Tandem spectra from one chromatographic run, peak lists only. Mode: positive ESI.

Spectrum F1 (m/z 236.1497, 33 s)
70.066	37
84.080	100
121.066	55
129.101	90
157.064	70
166.065	29
168.080	43
187.106	36
194.096	36
196.110	47
204.134	26
212.073	57
212.106	75

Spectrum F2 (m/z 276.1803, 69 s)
60.084	3
69.073	4
85.030	100
103.039	6
115.076	5
137.046	6
144.100	15
145.045	10
199.096	4
204.121	4
276.180	30

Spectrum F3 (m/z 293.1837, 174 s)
70.067	28
84.082	51
85.084	5
86.098	35
102.038	15
114.038	6
129.101	100
132.047	5
147.109	7
183.150	41
184.148	6
245.116	21
262.140	55
263.138	5

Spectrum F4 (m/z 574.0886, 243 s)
70.067	11
84.083	14
86.098	25
129.102	100
141.102	29
159.075	13
169.099	21
177.088	18
183.149	10
186.123	32
199.108	20
200.138	12
227.103	28
256.126	15
283.139	16
340.187	12
464.764	18
555.831	11

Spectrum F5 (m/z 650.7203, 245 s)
86.098	57
129.102	28
133.060	36
141.102	36
169.097	32
199.107	25
199.179	100
227.101	49
227.176	32
246.145	31
256.129	16
340.184	27
455.213	17
472.242	58
473.239	17
574.995	30
575.332	28
575.667	22

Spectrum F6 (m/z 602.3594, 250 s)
70.067	19
84.083	15
86.098	44
129.102	82
141.102	47
169.097	51
177.088	17
186.123	40
199.106	28
199.181	100
200.183	14
227.102	44
227.176	20
256.129	28
340.184	18
464.761	26
569.832	23
570.333	14

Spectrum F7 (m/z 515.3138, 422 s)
104.108	21
146.982	17
184.074	6
313.274	17
457.272	6
459.249	100
460.243	14

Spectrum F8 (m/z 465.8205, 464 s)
89.061	81
102.069	22
124.081	11
133.085	100
144.077	32
155.100	12
166.088	19
177.111	63
221.143	21
277.095	13
289.165	26
303.185	21
333.186	24
339.218	15
357.228	16
377.216	20
443.279	14
463.302	14

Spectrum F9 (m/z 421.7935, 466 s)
89.061	83
131.002	26
133.085	100
137.046	28
149.013	18
174.074	19
177.111	27
205.087	19
221.143	26
233.070	45
239.147	17
251.081	51
277.100	28
399.250	35

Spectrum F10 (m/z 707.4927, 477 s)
184.071	3
707.492	100

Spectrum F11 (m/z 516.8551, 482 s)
89.061	26
117.091	13
133.086	100
144.077	33
166.087	10
177.113	36
184.071	18
188.103	10
221.137	20
289.154	11
333.191	28
377.218	24
463.251	11

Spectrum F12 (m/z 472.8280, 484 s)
85.103	17
89.060	82
90.063	13
102.068	20
124.077	17
133.086	100
144.078	48
177.112	73
188.101	14
221.142	17
289.163	20
333.189	48
377.218	41
419.209	14
421.233	23
437.237	16
450.282	15
463.254	16

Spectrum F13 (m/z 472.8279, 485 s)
89.060	100
133.084	90
144.076	38
177.111	81
251.082	34
289.160	26
333.192	40

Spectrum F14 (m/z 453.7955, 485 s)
89.062	9
133.085	26
144.075	5
177.113	6
188.107	5
289.162	5
333.188	15
334.192	3
375.199	8
376.206	4
377.209	8
419.219	4
437.242	5
438.250	4
450.785	36
451.285	16
451.780	5
453.793	100

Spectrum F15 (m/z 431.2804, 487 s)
85.029	70
89.060	13
133.087	9
144.103	16
177.113	8
233.070	10
251.080	13
277.096	10
311.294	7
333.186	7
369.300	28
370.300	11
428.271	56
428.373	100
428.771	44
429.278	14
429.378	47
431.279	78

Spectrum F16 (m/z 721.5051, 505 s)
133.084	4
184.070	6
335.261	2
337.276	3
359.261	8
360.257	2
390.282	2
721.506	100

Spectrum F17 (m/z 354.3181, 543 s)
86.098	7
125.000	13
184.073	100
185.074	9
236.237	9
264.269	74
265.272	8

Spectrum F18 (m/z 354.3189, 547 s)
86.097	7
98.984	6
125.000	21
184.072	100
185.074	4
236.239	11
256.259	5
264.269	59
265.271	15

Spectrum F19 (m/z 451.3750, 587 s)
242.289	3
451.377	100

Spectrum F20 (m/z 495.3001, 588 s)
184.074	4
336.802	3
495.299	100

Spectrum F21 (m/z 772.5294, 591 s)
133.101	3
135.118	2
164.008	6
184.073	100
185.077	8
305.282	3
387.289	59
388.294	9
390.277	8
627.534	3
628.537	10
629.542	3
631.507	2
635.541	7
729.482	6
730.481	3
770.570	8
772.527	7

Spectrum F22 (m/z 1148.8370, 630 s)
146.983	8
184.073	100
185.076	6
575.504	3
597.488	7
598.492	4
599.476	2
721.475	19
722.490	9
758.571	47
759.572	28
760.576	5
780.553	62
781.554	33
782.558	7
783.557	2

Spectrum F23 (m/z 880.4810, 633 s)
104.107	4
184.073	17
246.902	3
283.999	3
289.985	4
303.987	6
305.980	100
306.980	17
307.979	4
575.515	4
576.507	3
605.556	2
759.572	4
766.589	2
878.473	4
880.474	52

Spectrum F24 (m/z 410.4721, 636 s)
86.097	9
157.015	4
163.014	7
170.996	5
171.030	3
184.074	15
191.007	4
198.998	3
410.472	100

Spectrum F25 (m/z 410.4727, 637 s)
86.097	3
125.000	6
153.014	3
157.018	3
163.016	11
174.989	3
184.072	15
189.006	6
191.006	3
214.258	3
215.019	3
272.017	3
410.471	100

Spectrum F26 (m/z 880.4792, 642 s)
104.107	4
184.072	6
246.904	2
283.998	3
303.985	5
305.980	100
306.983	14
307.976	2
575.500	3
605.550	3
767.570	2
878.487	4
880.475	50

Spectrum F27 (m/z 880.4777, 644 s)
104.107	3
184.072	10
303.985	4
305.980	100
306.982	16
307.981	5
575.503	2
605.551	7
758.565	2
766.579	2
878.489	5
880.478	52

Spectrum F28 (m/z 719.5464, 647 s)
95.086	3
123.116	3
124.996	3
135.116	3
184.073	100
185.075	5
239.232	4
265.250	4
337.275	3
338.279	4
339.287	6
361.269	3
575.516	3
577.520	96
578.523	35
579.525	9
716.564	3
717.576	3

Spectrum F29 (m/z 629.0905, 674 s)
438.283	5
447.289	7
629.093	100

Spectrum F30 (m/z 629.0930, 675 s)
269.247	7
586.534	6
629.091	100

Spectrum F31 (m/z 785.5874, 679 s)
146.982	9
184.073	100
185.077	6
605.488	3
723.488	2
729.483	12
730.493	4
782.557	4
785.586	5

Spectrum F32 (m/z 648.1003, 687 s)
264.272	4
380.246	5
409.268	5
447.292	4
505.355	4
525.346	5
563.379	6
632.754	4
645.545	19
646.549	9
648.105	100

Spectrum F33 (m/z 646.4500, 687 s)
117.091	72
337.113	92
380.237	100
447.294	80
505.358	75
525.853	66
632.424	66

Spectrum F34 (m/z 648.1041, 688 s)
115.076	3
337.103	4
409.260	5
475.291	3
632.084	6
645.544	15
646.550	16
648.105	100

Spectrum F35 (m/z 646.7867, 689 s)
417.247	100
505.330	89

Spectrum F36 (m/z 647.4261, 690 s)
265.271	6
337.106	8
389.250	8
423.277	6
447.295	6
448.301	6
533.331	6
632.089	10
645.541	44
647.424	100

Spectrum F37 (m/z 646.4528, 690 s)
87.045	62
157.126	63
184.074	74
283.258	62
380.231	62
394.245	83
409.273	100
417.245	86
447.296	62
452.277	67
505.329	79
632.413	63

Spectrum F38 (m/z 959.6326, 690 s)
157.122	9
200.121	4
229.147	4
284.221	4
533.338	6
591.365	5
649.398	4
650.418	4
707.452	6
729.487	8
765.487	7
788.557	13
789.555	7
790.560	4
823.549	5
957.164	6
957.661	4
959.639	100

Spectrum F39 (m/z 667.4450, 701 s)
157.124	5
283.263	25
284.271	6
309.279	21
310.281	5
311.290	8
359.206	5
389.257	6
417.246	6
423.262	5
481.301	7
510.332	5
533.323	6
651.443	4
651.771	5
665.443	6
665.566	16
667.447	100

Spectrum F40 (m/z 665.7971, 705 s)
135.001	22
281.247	43
283.261	68
284.270	26
309.277	100
310.279	20
311.295	18
380.243	22
452.286	21
475.288	18
525.851	16
533.333	22
651.763	21
652.100	20
663.457	21
663.556	22

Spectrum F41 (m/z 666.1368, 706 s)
281.239	18
283.264	100
284.268	21
309.276	98
438.304	18
467.309	21
495.265	48
551.332	23
607.402	24
651.763	27
663.462	51
664.479	18
664.577	18

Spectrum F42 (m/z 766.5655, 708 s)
101.072	50
102.073	3
120.968	4
164.008	10
184.073	100
185.077	5
603.532	5
625.519	8
626.526	2
627.532	4
723.498	5
724.492	4
766.556	13

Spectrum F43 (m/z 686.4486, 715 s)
394.248	4
417.247	4
423.271	3
475.286	4
481.305	3
533.337	3
591.384	3
670.784	6
671.115	7
671.453	3
683.432	5
684.448	3
686.449	100

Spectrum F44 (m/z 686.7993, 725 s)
409.265	8
615.493	7
616.500	6
686.799	100

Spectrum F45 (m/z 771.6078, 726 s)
120.965	24
145.999	15
164.007	60
184.074	43
195.098	6
307.299	18
463.224	16
515.365	9
611.536	8
627.525	11
628.540	8
629.547	7
633.523	22
634.526	18
731.500	100
732.501	24
768.544	12
771.611	87

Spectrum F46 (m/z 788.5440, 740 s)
120.968	3
146.982	25
164.009	4
167.979	4
184.074	100
185.075	12
279.273	5
439.226	4
504.256	3
583.512	3
605.491	9
606.500	5
649.522	4
729.484	29
730.495	15
785.575	4
785.618	5
786.027	4

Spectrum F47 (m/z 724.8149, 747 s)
184.072	9
394.241	14
417.243	6
475.291	7
539.347	6
649.408	5
685.437	9
706.134	7
709.823	6
724.812	100

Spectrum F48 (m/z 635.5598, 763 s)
255.232	7
264.269	7
283.262	36
311.301	4
633.421	4
635.558	100

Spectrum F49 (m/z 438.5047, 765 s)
115.963	6
135.003	10
436.483	5
438.505	100

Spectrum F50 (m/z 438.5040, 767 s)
135.003	12
436.488	5
438.503	100

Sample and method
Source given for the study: food metagenome
MS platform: maXis
Extract: ethanol-water (19:1)
Material: Veal_NS_raw
Method: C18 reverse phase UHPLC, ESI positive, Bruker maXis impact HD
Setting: solid material, frozen
Dataset: GFOP - Food - Beverage - Data set 1
Repository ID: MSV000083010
